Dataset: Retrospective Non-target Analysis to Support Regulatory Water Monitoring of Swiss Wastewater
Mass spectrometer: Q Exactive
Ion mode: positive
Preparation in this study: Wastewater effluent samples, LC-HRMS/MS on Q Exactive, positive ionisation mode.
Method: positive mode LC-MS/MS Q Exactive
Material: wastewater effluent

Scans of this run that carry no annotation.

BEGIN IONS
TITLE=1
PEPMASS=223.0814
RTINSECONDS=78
78.0454 6
89.0596 6
120.0526 11
149.0238 100
175.0751 7
END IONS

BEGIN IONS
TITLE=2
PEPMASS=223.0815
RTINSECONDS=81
69.0705 6
91.0578 8
100.9274 6
120.0534 11
149.0237 100
END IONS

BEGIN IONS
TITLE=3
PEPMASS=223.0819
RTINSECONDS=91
149.0235 100
176.9381 17
179.1260 11
END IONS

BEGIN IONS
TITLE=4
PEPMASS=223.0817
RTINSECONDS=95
58.0657 7
114.1456 9
120.0527 9
122.9358 8
149.0236 100
149.0602 10
158.9275 8
164.9193 8
END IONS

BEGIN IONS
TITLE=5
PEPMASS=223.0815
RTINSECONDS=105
51.9873 7
65.0155 7
81.9089 8
149.0239 100
207.8015 10
219.0737 8
END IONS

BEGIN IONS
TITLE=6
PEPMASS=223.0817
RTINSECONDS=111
53.9990 6
106.9393 7
149.0237 100
END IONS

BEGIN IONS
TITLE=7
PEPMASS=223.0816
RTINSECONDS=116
120.0527 8
149.0236 100
149.0601 10
187.0764 7
191.0154 8
END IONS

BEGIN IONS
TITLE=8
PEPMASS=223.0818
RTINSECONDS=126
58.0656 6
149.0237 100
179.1265 8
194.9568 7
END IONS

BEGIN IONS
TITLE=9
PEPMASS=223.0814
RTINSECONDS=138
97.9580 7
104.0344 17
105.0379 8
119.9647 7
124.9689 8
149.0238 100
163.0394 12
172.9433 12
177.0551 16
182.0346 7
END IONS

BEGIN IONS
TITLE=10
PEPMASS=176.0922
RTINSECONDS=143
84.9600 100
102.9706 17
112.0064 3
120.9810 4
125.9867 11
130.0170 9
130.0979 3
143.9969 8
157.9666 16
158.0669 3
END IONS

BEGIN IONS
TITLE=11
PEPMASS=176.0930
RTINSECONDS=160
84.9599 100
90.9769 14
102.9705 17
107.9670 56
120.9812 5
125.9864 9
130.0170 8
143.9971 8
161.9618 6
176.0919 6
END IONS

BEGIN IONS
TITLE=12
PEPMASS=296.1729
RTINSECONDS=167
62.9820 3
80.9481 100
82.9451 4
84.9599 12
90.9770 5
96.9220 7
107.9671 28
164.9216 2
249.9184 5
267.9293 7
END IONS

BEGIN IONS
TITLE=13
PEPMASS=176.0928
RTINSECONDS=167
84.9599 100
90.9769 17
102.9705 21
107.9671 68
112.0062 2
120.9811 6
125.9864 8
130.0169 8
143.9971 9
176.0921 18
END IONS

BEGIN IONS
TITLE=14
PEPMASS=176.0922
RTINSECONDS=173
84.9599 92
90.9769 8
102.9706 16
107.9670 31
120.9812 5
125.9866 10
130.0172 6
143.9971 10
148.0520 2
176.0921 100
END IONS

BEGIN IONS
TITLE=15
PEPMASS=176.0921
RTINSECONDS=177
84.9599 96
90.9768 5
102.9705 17
107.9671 18
120.9812 4
125.9867 11
130.0170 3
143.9970 8
161.9621 4
176.0921 100
END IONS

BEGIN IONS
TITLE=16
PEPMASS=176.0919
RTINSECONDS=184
84.9599 100
102.9705 16
107.9667 2
120.9811 4
125.9865 9
130.0172 5
133.9670 3
143.9971 8
161.9620 10
176.0920 73
END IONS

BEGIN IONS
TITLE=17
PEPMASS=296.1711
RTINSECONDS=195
130.9333 18
148.9444 11
157.9436 10
161.9632 8
175.9778 11
204.9331 16
205.9372 9
219.9536 8
252.1237 11
296.1715 100
END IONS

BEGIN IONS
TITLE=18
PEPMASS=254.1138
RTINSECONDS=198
86.0605 71
124.0399 57
158.9278 86
169.0977 84
208.0975 71
217.9527 81
235.9639 96
236.0920 79
239.9350 83
240.0965 100
END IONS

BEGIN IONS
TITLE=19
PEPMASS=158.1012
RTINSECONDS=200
81.9632 6
84.9600 100
95.0493 3
98.0605 3
102.9706 17
112.0757 3
120.9812 5
125.9533 2
125.9866 3
140.0710 4
END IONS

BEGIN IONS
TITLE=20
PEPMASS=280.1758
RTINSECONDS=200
57.0702 6
149.0237 97
150.0271 100
158.9282 8
176.9389 13
189.9577 14
203.9740 7
207.9678 7
221.9843 7
233.9319 10
END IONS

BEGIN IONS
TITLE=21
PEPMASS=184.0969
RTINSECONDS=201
84.9599 100
88.9528 5
101.9502 5
102.9705 18
120.9808 6
137.9715 3
156.0336 8
166.0618 6
174.0446 5
184.0975 3
END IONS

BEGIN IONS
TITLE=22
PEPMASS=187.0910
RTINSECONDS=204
56.9651 19
84.9600 9
88.0218 16
125.0713 19
136.9319 7
154.9421 17
158.9282 77
169.0964 23
172.9536 39
176.9387 100
END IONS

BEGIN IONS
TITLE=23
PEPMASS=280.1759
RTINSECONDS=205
84.9598 7
149.0237 100
150.0270 85
176.9391 11
189.9575 13
203.9735 9
204.9336 9
207.9675 10
232.9292 10
233.9319 14
END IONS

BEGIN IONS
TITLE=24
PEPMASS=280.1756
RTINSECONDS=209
57.0701 7
84.9598 7
149.0237 100
150.0271 99
158.9281 6
176.9386 10
189.9568 10
203.9734 9
232.9279 9
233.9319 11
END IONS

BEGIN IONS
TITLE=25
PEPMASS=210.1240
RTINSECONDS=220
82.9452 6
92.0264 100
128.0030 25
193.0989 4
END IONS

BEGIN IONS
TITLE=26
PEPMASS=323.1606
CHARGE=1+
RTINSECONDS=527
73.9287 30
83.0605 61
84.0639 52
96.0684 62
101.0725 38
103.0394 100
120.9990 37
175.1309 43
250.2757 36
307.1125 48
END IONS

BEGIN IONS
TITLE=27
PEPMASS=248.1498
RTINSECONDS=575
99.0919 100
100.1083 8
202.0394 12
END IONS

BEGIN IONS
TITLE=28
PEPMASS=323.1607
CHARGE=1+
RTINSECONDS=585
59.0495 95
64.9024 35
83.0607 62
84.9066 35
86.0963 52
91.0546 58
93.9378 37
96.0686 100
117.0550 92
273.9371 42
END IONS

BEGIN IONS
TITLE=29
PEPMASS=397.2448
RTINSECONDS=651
58.0653 50
77.0635 28
80.9480 58
83.0604 93
89.0795 29
96.0684 54
107.0040 32
149.0599 100
197.1716 38
250.1271 36
END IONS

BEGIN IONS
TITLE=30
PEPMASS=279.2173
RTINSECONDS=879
57.0702 6
149.0237 100
219.0574 14
END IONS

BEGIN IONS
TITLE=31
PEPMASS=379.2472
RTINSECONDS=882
62.9820 48
80.9479 87
81.0702 83
83.0605 92
95.0860 64
96.0687 48
98.0604 100
133.0655 44
149.0597 95
229.0450 49
END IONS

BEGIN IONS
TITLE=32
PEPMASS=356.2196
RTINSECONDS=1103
57.0702 15
58.0656 10
71.0857 13
80.9479 10
82.9454 7
85.1015 6
93.0702 7
97.1013 6
341.1974 11
356.2214 100
END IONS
